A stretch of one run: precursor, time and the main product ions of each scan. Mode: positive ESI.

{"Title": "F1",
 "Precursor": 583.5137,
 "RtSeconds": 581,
 "mz": [89.0683, 101.0922, 212.0973, 255.2433, 283.2795, 320.2881, 331.2345, 580.4965, 581.4953, 583.5134],
 "rel": [1, 1, 1, 1, 1, 1, 1, 1, 1, 100]}

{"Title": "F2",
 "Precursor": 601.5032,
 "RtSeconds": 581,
 "mz": [109.1040, 145.1070, 261.1558, 262.1586, 263.1704, 264.1741, 275.1880, 289.1873, 343.2356, 346.2335, 535.4577, 599.4756, 599.5707, 601.5038],
 "rel": [7, 6, 100, 23, 12, 7, 7, 9, 5, 6, 7, 10, 7, 26]}

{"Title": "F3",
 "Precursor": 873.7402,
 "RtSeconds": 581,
 "mz": [117.0957, 183.2126, 307.2786, 361.2396, 390.2652, 615.4444, 643.4792, 869.6502, 869.7040, 870.6134, 870.6638, 870.6870, 871.6899, 873.7401],
 "rel": [2, 2, 2, 2, 2, 2, 2, 3, 2, 2, 2, 2, 4, 100]}

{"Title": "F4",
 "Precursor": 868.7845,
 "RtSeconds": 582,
 "mz": [117.0948, 151.1183, 169.2021, 175.1439, 183.2209, 197.2373, 227.2112, 233.1846, 253.2973, 311.3449, 369.3893, 615.4446, 865.6666, 868.7805],
 "rel": [27, 24, 24, 21, 30, 31, 27, 23, 100, 63, 99, 23, 32, 47]}

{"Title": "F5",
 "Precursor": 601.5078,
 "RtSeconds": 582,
 "mz": [259.1406, 261.1567, 262.1618, 263.1765, 275.1751, 289.1906, 290.1949, 327.2215, 345.2223, 535.4571, 536.4564, 599.4896, 599.5689, 601.5066],
 "rel": [9, 100, 24, 14, 19, 35, 16, 9, 14, 26, 13, 13, 14, 67]}

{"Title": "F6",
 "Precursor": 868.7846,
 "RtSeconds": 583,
 "mz": [85.1047, 97.1107, 113.1382, 117.0955, 169.2025, 175.1434, 183.2211, 253.3009, 254.3053, 283.2767, 311.3443, 369.3880, 370.3923, 868.7867],
 "rel": [24, 23, 27, 35, 26, 32, 33, 72, 22, 24, 76, 100, 23, 70]}

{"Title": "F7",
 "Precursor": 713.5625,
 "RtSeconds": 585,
 "mz": [151.1160, 309.2966, 373.2143, 399.2301, 400.2357, 401.2468, 402.2507, 403.2565, 429.2846, 431.3001, 433.2830, 710.5858, 711.5427, 713.5643],
 "rel": [6, 7, 7, 17, 6, 100, 20, 7, 8, 10, 6, 7, 10, 57]}

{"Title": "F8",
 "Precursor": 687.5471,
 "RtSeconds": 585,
 "mz": [283.2835, 319.2061, 333.1794, 345.2194, 347.2364, 375.2332, 403.2646, 404.2685, 431.2948, 432.2973, 651.5248, 685.4644, 685.5654, 687.5490],
 "rel": [16, 20, 18, 34, 29, 19, 45, 15, 52, 17, 23, 22, 29, 100]}

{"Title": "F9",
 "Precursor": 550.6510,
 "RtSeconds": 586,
 "mz": [107.0902, 109.1111, 130.1427, 175.1598, 193.1312, 205.1239, 207.0708, 228.2181, 237.1212, 255.1395, 281.1486, 447.2653, 547.4164, 550.6532],
 "rel": [4, 5, 4, 4, 4, 5, 4, 4, 4, 4, 4, 5, 4, 100]}

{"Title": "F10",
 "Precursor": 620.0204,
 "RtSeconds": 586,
 "mz": [85.1047, 97.1042, 117.0965, 253.3001, 311.3435, 369.3879, 371.2521, 373.2714, 429.3000, 431.3150, 447.3136, 487.3459, 505.3571, 563.4016],
 "rel": [40, 41, 67, 52, 100, 56, 66, 47, 67, 59, 51, 49, 48, 63]}

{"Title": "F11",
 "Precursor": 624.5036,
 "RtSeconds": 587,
 "mz": [622.0527, 622.4983, 623.0000, 624.5009],
 "rel": [1, 100, 70, 3]}

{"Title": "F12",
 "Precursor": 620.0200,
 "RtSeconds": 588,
 "mz": [85.1059, 117.0954, 155.1857, 169.2016, 253.3002, 311.3438, 369.3874, 371.2572, 429.2979, 431.3160, 487.3465, 505.3553, 539.4523, 563.3972],
 "rel": [56, 100, 49, 43, 52, 87, 95, 53, 89, 47, 51, 49, 43, 85]}

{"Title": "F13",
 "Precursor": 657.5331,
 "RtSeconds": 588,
 "mz": [309.2912, 315.1752, 317.1849, 318.1895, 345.2552, 347.2371, 359.2336, 361.2470, 373.2468, 622.4989, 622.9968, 655.5189, 655.5601, 657.5342],
 "rel": [11, 16, 100, 30, 7, 7, 8, 13, 7, 10, 12, 9, 8, 46]}

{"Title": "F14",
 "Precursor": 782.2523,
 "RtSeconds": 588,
 "mz": [117.0942, 175.1417, 233.1850, 283.2757, 331.2293, 389.2684, 429.3008, 438.3006, 438.8044, 447.3078, 505.3583, 525.3785, 679.4897, 737.5333],
 "rel": [100, 80, 71, 65, 50, 89, 58, 87, 54, 73, 63, 55, 71, 77]}

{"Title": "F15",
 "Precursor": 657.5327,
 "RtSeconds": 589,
 "mz": [309.2898, 310.2977, 317.1862, 318.1891, 345.2174, 347.2339, 359.2332, 361.2502, 373.2483, 622.4982, 654.5648, 655.4597, 655.5150, 657.5298],
 "rel": [4, 5, 100, 20, 8, 4, 6, 11, 6, 12, 6, 4, 5, 28]}

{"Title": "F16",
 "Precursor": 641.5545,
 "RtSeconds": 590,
 "mz": [105.0756, 207.1044, 233.0820, 283.2757, 299.1732, 303.1669, 311.3029, 327.2051, 329.2254, 361.2506, 431.3245, 639.4728, 639.5391, 641.5585],
 "rel": [5, 6, 5, 6, 5, 5, 7, 4, 5, 6, 8, 7, 14, 100]}

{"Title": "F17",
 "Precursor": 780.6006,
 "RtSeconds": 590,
 "mz": [117.0981, 175.1410, 233.1842, 283.2758, 313.2110, 409.2860, 438.3056, 447.3084, 497.3671, 505.3596, 525.3790, 612.4473, 679.4879, 737.5303],
 "rel": [61, 61, 82, 42, 42, 52, 41, 100, 43, 67, 44, 42, 80, 44]}

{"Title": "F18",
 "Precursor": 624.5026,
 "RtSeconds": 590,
 "mz": [622.0561, 622.4968, 622.9985, 624.5016],
 "rel": [2, 100, 70, 2]}

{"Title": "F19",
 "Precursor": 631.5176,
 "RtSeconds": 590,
 "mz": [209.0845, 255.2371, 305.1794, 319.2013, 320.2024, 345.2208, 345.2539, 346.2654, 347.2345, 348.2389, 373.2560, 629.5021, 629.5422, 631.5193],
 "rel": [21, 14, 12, 73, 18, 13, 22, 23, 100, 54, 17, 15, 23, 44]}

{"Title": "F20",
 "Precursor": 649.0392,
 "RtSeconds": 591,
 "mz": [117.0953, 195.1071, 253.2994, 255.2399, 307.1994, 311.3437, 369.3858, 371.2539, 431.3150, 505.3546, 621.4496, 622.4620, 647.4712, 647.5211],
 "rel": [30, 35, 34, 89, 100, 28, 49, 25, 29, 27, 28, 27, 28, 43]}

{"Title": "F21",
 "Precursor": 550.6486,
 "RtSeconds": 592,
 "mz": [81.0731, 99.0503, 109.0687, 123.0462, 159.1258, 197.0855, 227.2009, 249.2240, 333.2015, 365.1885, 380.3058, 449.3116, 547.2730, 550.6481],
 "rel": [6, 6, 6, 7, 9, 7, 6, 7, 6, 6, 6, 7, 8, 100]}

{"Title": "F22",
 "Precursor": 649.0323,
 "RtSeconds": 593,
 "mz": [117.0948, 255.1255, 255.2395, 256.2471, 307.1992, 313.2070, 319.2023, 320.2004, 331.2219, 373.2654, 429.2954, 622.4916, 646.5333, 647.5018],
 "rel": [23, 23, 100, 21, 46, 27, 25, 26, 34, 39, 22, 23, 22, 45]}

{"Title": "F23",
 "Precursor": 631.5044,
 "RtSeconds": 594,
 "mz": [189.1709, 209.0845, 210.0890, 291.1673, 317.1818, 319.1958, 320.1993, 345.2487, 347.2305, 348.2329, 350.2548, 373.2449, 629.4887, 631.4995],
 "rel": [9, 81, 8, 8, 12, 28, 9, 13, 100, 24, 8, 10, 14, 58]}

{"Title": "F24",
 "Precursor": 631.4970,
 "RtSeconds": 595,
 "mz": [183.0594, 209.0849, 210.0869, 255.2358, 281.1426, 317.1769, 318.1930, 319.1941, 320.2027, 347.2283, 348.2314, 629.4725, 629.5347, 631.4982],
 "rel": [5, 55, 7, 5, 6, 5, 5, 33, 6, 100, 23, 7, 10, 24]}

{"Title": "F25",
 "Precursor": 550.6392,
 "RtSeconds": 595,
 "mz": [138.0677, 150.0937, 161.1003, 179.1132, 207.1406, 239.2461, 277.1500, 298.3557, 323.1468, 364.3425, 413.3142, 465.3128, 548.5888, 550.6413],
 "rel": [6, 8, 9, 6, 8, 6, 7, 16, 7, 6, 6, 6, 6, 100]}

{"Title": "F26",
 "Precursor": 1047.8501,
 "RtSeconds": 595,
 "mz": [80.9535, 151.1103, 170.2061, 186.1261, 226.1691, 227.0775, 254.2962, 261.1750, 370.3809, 389.2545, 991.7377, 1044.8929, 1045.7192, 1047.8517],
 "rel": [4, 5, 7, 4, 4, 4, 5, 5, 6, 4, 4, 6, 4, 100]}

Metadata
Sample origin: Homo sapiens
MS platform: maXis
Side: Left
Clinical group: transplant recipients, chronic illness
Method: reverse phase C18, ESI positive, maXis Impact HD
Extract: methanol 100%
Material: hand skin swab
Treatment: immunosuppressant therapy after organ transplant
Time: lab visit
Project: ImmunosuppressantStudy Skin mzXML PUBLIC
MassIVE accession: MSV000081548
